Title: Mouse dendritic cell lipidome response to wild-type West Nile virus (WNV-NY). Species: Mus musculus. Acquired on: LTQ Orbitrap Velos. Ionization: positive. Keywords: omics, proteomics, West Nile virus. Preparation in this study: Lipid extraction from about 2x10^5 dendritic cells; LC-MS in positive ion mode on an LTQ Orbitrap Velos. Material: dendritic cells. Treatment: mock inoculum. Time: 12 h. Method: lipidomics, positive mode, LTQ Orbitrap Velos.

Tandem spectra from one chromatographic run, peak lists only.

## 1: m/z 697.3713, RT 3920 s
305.3316 -> 198
311.3059 -> 49
322.2566 -> 18
323.2951 -> 999
339.9630 -> 288
552.4208 -> 25
573.5663 -> 25
678.7787 -> 75
680.2112 -> 940
681.0044 -> 20

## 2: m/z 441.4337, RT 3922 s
147.0877 -> 15
189.1836 -> 15
233.1648 -> 15
329.1658 -> 33
369.4019 -> 175
384.4253 -> 20
385.2370 -> 144
386.2526 -> 31
423.4292 -> 999
424.4650 -> 19

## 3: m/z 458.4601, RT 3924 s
262.1703 -> 180
271.2719 -> 314
325.3682 -> 340
394.0906 -> 183
395.4243 -> 331
398.3668 -> 407
402.2802 -> 788
429.1899 -> 721
440.4902 -> 999
441.4052 -> 467

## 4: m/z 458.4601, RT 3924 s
271.2791 -> 107
325.7269 -> 164
402.2336 -> 269
403.2691 -> 152
429.2204 -> 234
440.4473 -> 265
441.4375 -> 635
442.2118 -> 85
450.0191 -> 99
458.4625 -> 999

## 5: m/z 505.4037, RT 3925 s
266.3341 -> 63
369.2534 -> 65
433.4764 -> 90
449.7356 -> 221
459.4255 -> 58
470.5358 -> 58
474.3169 -> 91
487.5315 -> 999
488.4535 -> 547
496.8833 -> 55

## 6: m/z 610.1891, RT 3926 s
149.0459 -> 167
221.0859 -> 232
239.0967 -> 178
281.0532 -> 110
285.0119 -> 248
299.0638 -> 223
355.0724 -> 999
400.9872 -> 109
415.0398 -> 107
418.9978 -> 85

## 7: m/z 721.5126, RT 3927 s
184.0336 -> 999
185.0236 -> 246
186.0643 -> 59
371.1090 -> 71
397.3210 -> 186
507.6624 -> 41
580.6731 -> 181
665.5990 -> 56
703.6743 -> 158
704.5829 -> 72

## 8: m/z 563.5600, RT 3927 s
280.2659 -> 92
281.2975 -> 416
282.2813 -> 948
299.3082 -> 947
307.3134 -> 405
308.2971 -> 999
310.3127 -> 89
325.3238 -> 950
327.3394 -> 88
563.5549 -> 297

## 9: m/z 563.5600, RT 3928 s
279.2589 -> 75
281.2805 -> 877
282.2531 -> 203
297.2150 -> 34
299.2877 -> 260
307.2921 -> 999
308.2372 -> 167
309.2986 -> 92
325.2802 -> 324
545.5596 -> 236

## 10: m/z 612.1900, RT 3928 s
149.0460 -> 295
221.0860 -> 292
239.0968 -> 234
285.0119 -> 271
287.0091 -> 201
299.0639 -> 210
301.0613 -> 162
355.0726 -> 632
356.0733 -> 408
357.0705 -> 999

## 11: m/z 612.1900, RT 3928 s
281.0513 -> 43
283.0949 -> 41
355.1049 -> 542
356.1032 -> 410
357.0905 -> 999
373.1202 -> 56
555.3500 -> 65
556.3792 -> 52
579.1395 -> 84
595.2204 -> 50

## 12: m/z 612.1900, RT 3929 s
281.0532 -> 46
283.0492 -> 48
355.1098 -> 559
356.1338 -> 400
357.1071 -> 999
373.1184 -> 48
555.3859 -> 55
556.3896 -> 53
579.1804 -> 75
595.1739 -> 56

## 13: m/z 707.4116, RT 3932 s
183.9797 -> 743
185.0602 -> 131
322.0038 -> 372
333.3199 -> 346
351.2878 -> 999
479.4870 -> 17
566.5771 -> 34
688.7333 -> 40
689.5201 -> 169
690.4642 -> 608

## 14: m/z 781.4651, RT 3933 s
365.2298 -> 110
389.4321 -> 199
390.3317 -> 102
391.2903 -> 180
392.2858 -> 134
407.3980 -> 581
639.6423 -> 245
640.6125 -> 999
763.6903 -> 127
764.4611 -> 130

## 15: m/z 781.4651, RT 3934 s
184.0461 -> 87
389.3950 -> 240
390.3036 -> 85
391.2949 -> 104
392.2804 -> 130
407.4026 -> 445
639.6589 -> 217
640.6144 -> 999
763.8002 -> 192
764.4935 -> 132

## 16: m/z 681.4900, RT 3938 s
341.3376 -> 250
370.1033 -> 233
397.3524 -> 338
408.3582 -> 300
434.2909 -> 261
583.6924 -> 261
622.3605 -> 578
625.4330 -> 999
652.4769 -> 385
663.8094 -> 932

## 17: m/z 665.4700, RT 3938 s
440.2114 -> 71
441.2128 -> 83
495.2710 -> 121
496.2733 -> 700
497.2764 -> 900
551.3328 -> 44
552.3356 -> 435
553.3391 -> 999
608.3973 -> 93
609.4037 -> 415

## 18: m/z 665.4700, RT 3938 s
552.4158 -> 70
553.3923 -> 134
607.5940 -> 23
608.5128 -> 282
609.4280 -> 999
610.0959 -> 42

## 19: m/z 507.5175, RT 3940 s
149.0685 -> 15
265.2193 -> 15
307.3222 -> 13
335.4106 -> 15
415.4879 -> 43
417.4467 -> 41
433.4585 -> 213
435.4668 -> 50
453.4977 -> 999
489.4791 -> 21

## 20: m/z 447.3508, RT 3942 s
83.0975 -> 22
85.1042 -> 220
99.0759 -> 171
141.0980 -> 669
149.0339 -> 54
167.0906 -> 17
289.0978 -> 999
289.9130 -> 13
307.1781 -> 340
429.4593 -> 32

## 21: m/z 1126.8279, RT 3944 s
463.5509 -> 628
498.4612 -> 999
500.4072 -> 417
976.7379 -> 425
1011.7225 -> 518
1058.0432 -> 450
1066.9791 -> 387
1068.8497 -> 536
1092.1371 -> 504
1109.0404 -> 855

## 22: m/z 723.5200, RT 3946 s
365.2920 -> 14
467.4340 -> 40
599.6162 -> 57
607.6034 -> 16
608.5363 -> 46
663.7885 -> 166
664.4951 -> 999
665.3599 -> 13
705.6779 -> 30
706.4489 -> 38

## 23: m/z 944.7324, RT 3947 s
539.5958 -> 315
550.2581 -> 307
651.6215 -> 301
744.4027 -> 215
888.7446 -> 224
898.8057 -> 290
917.1039 -> 302
918.4807 -> 376
921.3853 -> 531
926.8387 -> 999

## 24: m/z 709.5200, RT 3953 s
184.0745 -> 13
439.2065 -> 17
440.2087 -> 31
495.2696 -> 257
496.2730 -> 522
551.3322 -> 306
552.3358 -> 999
607.3948 -> 120
608.3993 -> 717
664.4619 -> 199

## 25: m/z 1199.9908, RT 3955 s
535.4300 -> 216
537.6923 -> 999
538.3470 -> 238
595.8336 -> 179
629.7336 -> 281
630.6628 -> 228
839.8439 -> 222
1047.0153 -> 442
1165.1626 -> 234
1181.8995 -> 465

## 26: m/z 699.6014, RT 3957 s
269.2671 -> 51
357.3019 -> 473
375.3051 -> 161
385.3762 -> 28
411.3929 -> 16
429.3474 -> 999
430.2948 -> 20
447.2743 -> 18
681.6313 -> 426
682.4752 -> 23

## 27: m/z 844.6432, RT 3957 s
182.1673 -> 32
182.1918 -> 321
184.0748 -> 999
274.7689 -> 25
428.1192 -> 23
558.7974 -> 25
607.3920 -> 29
732.2730 -> 91
773.8907 -> 23
788.3426 -> 197

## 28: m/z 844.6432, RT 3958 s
182.1366 -> 999
184.0297 -> 92
785.6477 -> 89
786.6641 -> 63
787.4677 -> 67
788.4205 -> 503
789.4269 -> 91
825.9753 -> 79
826.9032 -> 114
827.8672 -> 44

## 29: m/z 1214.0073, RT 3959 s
281.1734 -> 145
551.6293 -> 999
664.4249 -> 175
765.9600 -> 140
766.5757 -> 133
796.6553 -> 124
852.5529 -> 172
1050.0818 -> 131
1195.8943 -> 230
1196.8542 -> 262

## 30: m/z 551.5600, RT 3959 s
268.2659 -> 477
282.2817 -> 784
285.2924 -> 186
296.2974 -> 766
299.3084 -> 299
310.3130 -> 490
313.3239 -> 299
327.3397 -> 190
439.2069 -> 605
495.2705 -> 999

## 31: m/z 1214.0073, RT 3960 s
404.2730 -> 242
551.6379 -> 999
618.5424 -> 184
638.7678 -> 172
732.8559 -> 187
852.4185 -> 236
853.7915 -> 219
1007.6997 -> 195
1157.6702 -> 158
1195.9716 -> 133

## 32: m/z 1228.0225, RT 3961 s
564.7095 -> 225
565.6346 -> 999
655.5797 -> 184
867.5332 -> 427
1113.0729 -> 244
1167.5668 -> 270
1177.9794 -> 220
1191.6042 -> 187
1193.1106 -> 484
1209.9623 -> 298

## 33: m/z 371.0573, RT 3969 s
195.0324 -> 247
237.1786 -> 19
259.2082 -> 44
268.9312 -> 43
294.9934 -> 119
311.0182 -> 87
329.0280 -> 999
329.7732 -> 34
353.0625 -> 166
355.1565 -> 40

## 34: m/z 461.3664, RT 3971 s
85.0966 -> 356
141.0469 -> 607
148.9563 -> 95
155.0809 -> 480
166.9623 -> 61
289.0663 -> 999
303.1442 -> 657
307.1361 -> 340
321.1806 -> 328
442.9033 -> 37

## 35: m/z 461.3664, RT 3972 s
85.0938 -> 300
141.1173 -> 697
149.1857 -> 80
155.1687 -> 439
287.7768 -> 50
289.1627 -> 999
303.1832 -> 721
307.2979 -> 400
321.2592 -> 289
444.5443 -> 38

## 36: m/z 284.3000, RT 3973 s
116.1218 -> 35
143.1513 -> 35
150.1640 -> 38
158.1498 -> 152
213.2402 -> 39
214.2668 -> 64
248.2712 -> 60
249.2754 -> 502
266.3342 -> 150
267.2872 -> 999

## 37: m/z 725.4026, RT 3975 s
333.3186 -> 279
340.0375 -> 241
351.3322 -> 999
364.2803 -> 47
365.3767 -> 46
605.6188 -> 28
627.6182 -> 41
666.6530 -> 36
706.9568 -> 35
708.1719 -> 756

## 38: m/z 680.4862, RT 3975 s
181.0250 -> 119
219.1756 -> 252
294.1648 -> 106
311.2970 -> 655
347.3880 -> 102
369.1848 -> 999
433.1560 -> 335
606.4014 -> 117
624.2889 -> 774
680.4933 -> 107

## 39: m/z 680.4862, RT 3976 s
294.1952 -> 203
311.2929 -> 981
369.2437 -> 404
433.1613 -> 614
595.4042 -> 232
621.3367 -> 550
624.2889 -> 999
651.3464 -> 631
662.6617 -> 638
663.5361 -> 461

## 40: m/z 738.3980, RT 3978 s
378.3575 -> 705
423.3730 -> 259
465.5430 -> 472
479.5354 -> 308
482.5433 -> 368
493.5117 -> 293
558.6803 -> 257
695.5714 -> 443
720.8458 -> 999
721.7257 -> 991

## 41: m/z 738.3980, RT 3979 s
311.2796 -> 427
339.3755 -> 301
378.2578 -> 746
437.4818 -> 312
479.4384 -> 298
482.3894 -> 544
493.5667 -> 677
703.6600 -> 319
720.6858 -> 731
721.7970 -> 999

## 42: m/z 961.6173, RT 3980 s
310.2358 -> 311
545.6083 -> 169
589.7330 -> 299
620.6074 -> 155
769.6190 -> 230
905.7446 -> 354
906.5991 -> 200
926.9528 -> 465
944.0312 -> 863
944.9265 -> 999

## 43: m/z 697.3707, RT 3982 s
151.0705 -> 26
179.1252 -> 13
223.1745 -> 10
305.3608 -> 178
311.7951 -> 11
323.3383 -> 999
340.0405 -> 279
678.9434 -> 68
680.3060 -> 834
681.0355 -> 11

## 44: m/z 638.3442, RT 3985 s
283.2652 -> 709
311.2966 -> 757
337.0259 -> 304
338.0299 -> 161
393.0891 -> 358
394.0926 -> 299
525.1828 -> 155
526.1870 -> 600
581.2448 -> 149
582.2502 -> 999

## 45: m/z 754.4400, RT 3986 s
362.3838 -> 213
363.2596 -> 300
364.2422 -> 999
380.3585 -> 479
390.3522 -> 441
391.3245 -> 464
392.2910 -> 872
613.5623 -> 945
736.6169 -> 447
737.4449 -> 306

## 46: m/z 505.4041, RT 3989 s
369.2663 -> 283
418.2336 -> 63
450.1445 -> 348
455.4943 -> 205
470.3760 -> 59
474.1942 -> 372
486.6821 -> 62
487.5523 -> 999
488.3475 -> 718
488.9911 -> 79

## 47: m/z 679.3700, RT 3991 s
395.3942 -> 118
538.6610 -> 120
607.5574 -> 304
609.4778 -> 119
621.5154 -> 135
623.4607 -> 279
643.5773 -> 160
660.8434 -> 190
661.5886 -> 999
662.5887 -> 551

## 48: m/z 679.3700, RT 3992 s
311.2915 -> 111
409.4203 -> 416
423.5158 -> 289
465.4072 -> 98
567.4859 -> 185
609.6238 -> 95
621.5730 -> 124
623.4799 -> 383
661.4265 -> 999
662.5071 -> 535

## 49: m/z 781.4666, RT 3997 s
364.3060 -> 437
365.2917 -> 260
389.4171 -> 479
390.3724 -> 214
407.4348 -> 999
417.3943 -> 176
418.3292 -> 250
640.6627 -> 234
763.7408 -> 210
764.4716 -> 244

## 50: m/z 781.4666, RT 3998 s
364.2726 -> 444
365.2682 -> 300
389.4251 -> 372
390.3723 -> 248
391.3047 -> 213
407.3952 -> 999
418.3969 -> 267
640.6394 -> 245
763.7366 -> 358
764.5052 -> 263

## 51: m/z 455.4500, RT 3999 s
329.2156 -> 65
342.2964 -> 47
353.1313 -> 88
383.4101 -> 226
384.2990 -> 41
399.2657 -> 125
419.3753 -> 42
437.4218 -> 999
438.4445 -> 60
447.1550 -> 76

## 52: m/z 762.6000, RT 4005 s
184.0322 -> 999
185.0214 -> 135
185.9929 -> 33
505.2619 -> 18
506.2043 -> 23
507.2056 -> 19
524.3900 -> 16
577.6757 -> 19
621.5798 -> 20
744.7302 -> 27

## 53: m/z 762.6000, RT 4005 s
184.0092 -> 999
184.9888 -> 124
186.0192 -> 51
283.1682 -> 17
496.4668 -> 18
505.3002 -> 16
577.5228 -> 23
621.6442 -> 21
744.6921 -> 39
762.6111 -> 132

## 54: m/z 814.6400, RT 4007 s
184.0086 -> 999
185.0035 -> 142
186.0738 -> 48
629.6140 -> 97
673.6937 -> 14
755.7334 -> 13
779.6156 -> 23
795.9325 -> 28
796.7552 -> 104
797.6793 -> 39

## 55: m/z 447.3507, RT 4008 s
85.1192 -> 231
99.0688 -> 163
141.0888 -> 646
149.0478 -> 75
167.1048 -> 14
287.8538 -> 27
289.1064 -> 999
307.1855 -> 344
429.4919 -> 18

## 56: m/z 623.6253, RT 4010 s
117.0110 -> 999
147.0215 -> 156
147.1180 -> 230
282.2815 -> 615
299.3082 -> 337
310.3125 -> 596
327.3380 -> 171
361.0989 -> 147
434.1604 -> 418
435.1622 -> 421

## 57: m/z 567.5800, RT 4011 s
281.3245 -> 474
282.2978 -> 904
283.2834 -> 541
300.2977 -> 271
309.3696 -> 461
310.3233 -> 999
311.3214 -> 697
328.3514 -> 297
329.3148 -> 195
549.6193 -> 324

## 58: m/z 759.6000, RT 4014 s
116.9688 -> 312
125.0007 -> 11
134.9796 -> 17
184.0746 -> 423
185.0782 -> 27
195.0375 -> 999
299.0630 -> 13

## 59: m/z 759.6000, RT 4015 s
184.0179 -> 208
194.9614 -> 999
281.0740 -> 52
428.9936 -> 26
430.1179 -> 38
503.1617 -> 25
504.0875 -> 62
565.5742 -> 480
741.0098 -> 20
741.7474 -> 31

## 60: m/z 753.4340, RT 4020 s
339.9580 -> 234
361.3665 -> 322
379.3665 -> 999
392.2649 -> 59
393.2853 -> 77
572.8092 -> 41
612.4583 -> 43
734.3566 -> 45
735.8895 -> 283
736.5515 -> 286

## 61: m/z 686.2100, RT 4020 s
149.0461 -> 521
221.0862 -> 494
225.0448 -> 447
343.0185 -> 406
355.0729 -> 509
357.0708 -> 620
359.0313 -> 927
360.0320 -> 503
361.0294 -> 999
431.0907 -> 501

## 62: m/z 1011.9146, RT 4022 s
899.5964 -> 112
900.4559 -> 25
955.5728 -> 999
956.4618 -> 110
957.1356 -> 23
993.8905 -> 12
994.7906 -> 10

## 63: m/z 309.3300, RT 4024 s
308.2961 -> 12
309.1398 -> 5
309.1894 -> 6
309.2224 -> 6
309.2386 -> 7
309.2564 -> 6
309.2719 -> 11
309.3288 -> 999
309.3866 -> 6

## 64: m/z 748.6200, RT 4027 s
184.0148 -> 999
185.0235 -> 244
186.0123 -> 88
364.2739 -> 16
385.3646 -> 14
579.6215 -> 16
606.6909 -> 17
607.6482 -> 90
624.6072 -> 15
730.6577 -> 29

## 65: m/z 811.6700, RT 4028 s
184.0245 -> 999
185.0699 -> 17
627.6244 -> 30
628.6580 -> 56
670.6931 -> 36
751.5811 -> 144
752.5750 -> 253
793.6664 -> 213
794.7858 -> 13

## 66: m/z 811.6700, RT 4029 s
184.0239 -> 999
185.0269 -> 15
627.5439 -> 37
628.6104 -> 65
670.6635 -> 19
751.6171 -> 166
752.5724 -> 288
793.7284 -> 195
794.7839 -> 29

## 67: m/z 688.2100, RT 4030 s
149.0458 -> 386
225.0447 -> 293
343.0178 -> 408
357.0702 -> 569
359.0332 -> 375
360.0310 -> 336
361.0287 -> 999
362.0286 -> 395
363.0266 -> 389
431.0892 -> 332

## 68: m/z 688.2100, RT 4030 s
343.0161 -> 134
345.0032 -> 58
357.0920 -> 195
358.1028 -> 92
359.0740 -> 101
429.1635 -> 151
430.1765 -> 232
431.1388 -> 999
432.1308 -> 508
433.1160 -> 841

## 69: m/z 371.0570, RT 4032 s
129.0232 -> 24
195.0446 -> 197
259.1766 -> 66
269.0617 -> 26
295.0700 -> 113
310.9970 -> 79
329.0143 -> 999
329.8609 -> 25
353.1226 -> 163
355.0847 -> 71

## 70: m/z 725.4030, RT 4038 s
181.2258 -> 16
333.3166 -> 276
339.9471 -> 278
351.3282 -> 999
364.2531 -> 31
601.6509 -> 44
666.6384 -> 38
690.1492 -> 33
706.9419 -> 109
708.2089 -> 623

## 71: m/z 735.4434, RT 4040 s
184.0208 -> 999
185.0759 -> 141
305.3371 -> 30
321.9936 -> 234
361.3626 -> 351
379.3643 -> 941
589.6655 -> 40
611.6180 -> 58
717.0662 -> 50
718.3027 -> 562

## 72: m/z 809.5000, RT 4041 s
184.0121 -> 112
339.9936 -> 182
417.4510 -> 510
435.4410 -> 999
668.6936 -> 54
749.5624 -> 181
750.6708 -> 93
790.8516 -> 30
791.8794 -> 73
792.5574 -> 144

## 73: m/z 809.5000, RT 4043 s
184.0302 -> 66
339.9694 -> 170
417.4454 -> 494
434.8652 -> 82
435.4891 -> 999
668.6753 -> 26
749.5768 -> 70
750.5399 -> 48
791.8707 -> 48
792.5212 -> 123

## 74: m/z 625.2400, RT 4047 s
149.0459 -> 530
221.0860 -> 999
222.0863 -> 515
225.0444 -> 861
226.0448 -> 409
239.0966 -> 830
240.0972 -> 435
295.1052 -> 636
296.1058 -> 573
299.0636 -> 349

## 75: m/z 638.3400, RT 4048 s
283.2650 -> 259
311.2963 -> 276
337.0264 -> 91
393.0891 -> 158
394.0926 -> 91
470.1238 -> 34
525.1838 -> 125
526.1870 -> 351
581.2480 -> 158
582.2503 -> 999

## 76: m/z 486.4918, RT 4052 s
248.2649 -> 21
249.2836 -> 24
283.3284 -> 22
318.3505 -> 31
360.2949 -> 22
451.2019 -> 94
468.3501 -> 77
469.4117 -> 146
478.4153 -> 20
486.4845 -> 999

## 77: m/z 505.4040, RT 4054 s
235.2891 -> 124
240.3000 -> 167
241.2482 -> 125
369.1937 -> 442
418.0005 -> 321
450.2330 -> 725
455.5535 -> 110
474.1514 -> 469
487.5457 -> 999
488.4034 -> 699

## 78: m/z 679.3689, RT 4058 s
229.1537 -> 250
283.1263 -> 423
355.1424 -> 146
547.3302 -> 152
607.5826 -> 455
619.7078 -> 146
623.4050 -> 336
647.9416 -> 206
661.6181 -> 999
662.5352 -> 628

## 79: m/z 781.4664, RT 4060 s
339.9803 -> 191
389.4222 -> 398
390.3901 -> 55
392.2805 -> 62
407.3789 -> 999
420.2385 -> 131
421.3099 -> 168
722.4777 -> 55
763.4064 -> 155
764.5001 -> 316

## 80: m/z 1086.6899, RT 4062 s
957.5637 -> 22
1012.8099 -> 112
1013.6272 -> 432
1014.4780 -> 22
1068.2811 -> 23
1069.6138 -> 999
1070.3480 -> 41

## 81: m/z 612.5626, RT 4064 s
221.0866 -> 43
264.2704 -> 803
355.0716 -> 106
356.0746 -> 53
357.0694 -> 119
443.1805 -> 55
444.1823 -> 119
499.2437 -> 303
500.2463 -> 999
556.3097 -> 216

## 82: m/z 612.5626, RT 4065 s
264.2455 -> 269
356.1831 -> 152
357.1389 -> 240
423.4826 -> 121
451.5494 -> 155
500.3319 -> 127
555.3792 -> 143
556.3360 -> 999
594.6522 -> 175
595.5596 -> 160

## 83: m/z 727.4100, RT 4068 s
333.3522 -> 209
334.2891 -> 98
340.0738 -> 179
341.0771 -> 76
342.0536 -> 141
351.3474 -> 562
352.3720 -> 354
353.3719 -> 435
708.6223 -> 82
710.1940 -> 999

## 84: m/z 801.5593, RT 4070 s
184.0173 -> 208
185.0657 -> 42
203.1471 -> 60
219.1227 -> 999
616.2849 -> 36
660.6028 -> 118
728.5172 -> 87
782.9695 -> 50
783.9252 -> 197
784.5896 -> 188

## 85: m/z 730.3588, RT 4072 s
95.0868 -> 47
97.1016 -> 40
184.0746 -> 616
294.3167 -> 50
309.2818 -> 124
339.2916 -> 895
364.2601 -> 63
367.3232 -> 483
392.2946 -> 110
730.3578 -> 999

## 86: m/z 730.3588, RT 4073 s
184.0718 -> 99
339.3251 -> 232
364.2467 -> 440
367.3663 -> 101
392.2956 -> 999
589.6324 -> 76
675.2156 -> 184
711.6731 -> 119
712.6315 -> 351
713.6530 -> 86

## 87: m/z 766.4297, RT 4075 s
121.1026 -> 26
125.0007 -> 42
184.0746 -> 999
185.0787 -> 79
186.0788 -> 99
236.2386 -> 40
252.2711 -> 137
264.2705 -> 951
282.2802 -> 82
340.3550 -> 30

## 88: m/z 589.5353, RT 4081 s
305.2863 -> 437
306.3101 -> 221
307.3446 -> 258
309.3771 -> 731
310.3880 -> 166
323.3644 -> 187
325.2809 -> 130
531.5114 -> 97
553.7624 -> 130
571.6022 -> 999

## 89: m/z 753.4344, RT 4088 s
339.9767 -> 218
360.7037 -> 24
361.4135 -> 403
362.3240 -> 27
379.3582 -> 999
392.4179 -> 24
393.3750 -> 24
612.6764 -> 36
734.9054 -> 75
736.2765 -> 433

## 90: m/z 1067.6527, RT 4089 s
787.3368 -> 76
843.4010 -> 434
844.4021 -> 28
899.4640 -> 685
900.4662 -> 47
955.5272 -> 999
956.5269 -> 77
1011.5894 -> 261
1012.5913 -> 33
1067.6616 -> 29

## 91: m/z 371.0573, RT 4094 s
160.9911 -> 21
194.9865 -> 240
203.0693 -> 21
259.1251 -> 49
268.9662 -> 23
294.9375 -> 102
310.9675 -> 85
328.9912 -> 999
353.0568 -> 175
355.1300 -> 42

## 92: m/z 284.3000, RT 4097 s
158.1950 -> 140
165.1316 -> 43
213.2251 -> 36
214.1860 -> 44
224.1069 -> 34
247.2351 -> 93
248.2124 -> 158
249.2253 -> 533
266.2203 -> 383
267.2249 -> 999

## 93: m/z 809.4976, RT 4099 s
183.9770 -> 85
340.0024 -> 178
392.3345 -> 68
417.4213 -> 526
418.3631 -> 52
434.5243 -> 30
435.4151 -> 999
749.6217 -> 50
750.6196 -> 42
792.2771 -> 247

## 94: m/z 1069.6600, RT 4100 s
843.3979 -> 38
844.4044 -> 212
845.4074 -> 359
899.4603 -> 38
900.4657 -> 263
901.4706 -> 600
956.5300 -> 309
957.5339 -> 999
1012.5958 -> 60
1013.5950 -> 330

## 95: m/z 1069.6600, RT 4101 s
901.4803 -> 10
956.5878 -> 59
957.5946 -> 188
1011.8008 -> 32
1012.8035 -> 247
1013.6504 -> 999
1014.6377 -> 49

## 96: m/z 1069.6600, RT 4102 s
901.5358 -> 12
956.6378 -> 64
957.6062 -> 185
1011.6642 -> 25
1012.8918 -> 267
1013.6902 -> 999
1014.6516 -> 44

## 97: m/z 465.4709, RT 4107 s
111.0771 -> 15
181.1922 -> 13
195.1169 -> 15
251.2552 -> 13
373.3730 -> 43
375.3728 -> 34
391.4174 -> 152
393.3993 -> 53
411.4263 -> 999
412.3589 -> 19

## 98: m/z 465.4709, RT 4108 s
195.2134 -> 13
223.1768 -> 13
251.3011 -> 12
279.2454 -> 13
373.3687 -> 42
375.3851 -> 33
391.4246 -> 153
393.4017 -> 44
411.4273 -> 999
412.1882 -> 33

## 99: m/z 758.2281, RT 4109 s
149.0461 -> 597
221.0862 -> 348
225.0447 -> 304
239.0969 -> 275
281.0535 -> 482
299.0643 -> 999
341.0207 -> 310
355.0728 -> 460
359.0312 -> 695
415.0403 -> 535

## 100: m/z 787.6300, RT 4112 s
116.9689 -> 283
134.9795 -> 14
184.0746 -> 331
185.0782 -> 33
195.0375 -> 999
310.3135 -> 13
327.3401 -> 11
675.2089 -> 16
731.2730 -> 57
732.2835 -> 14
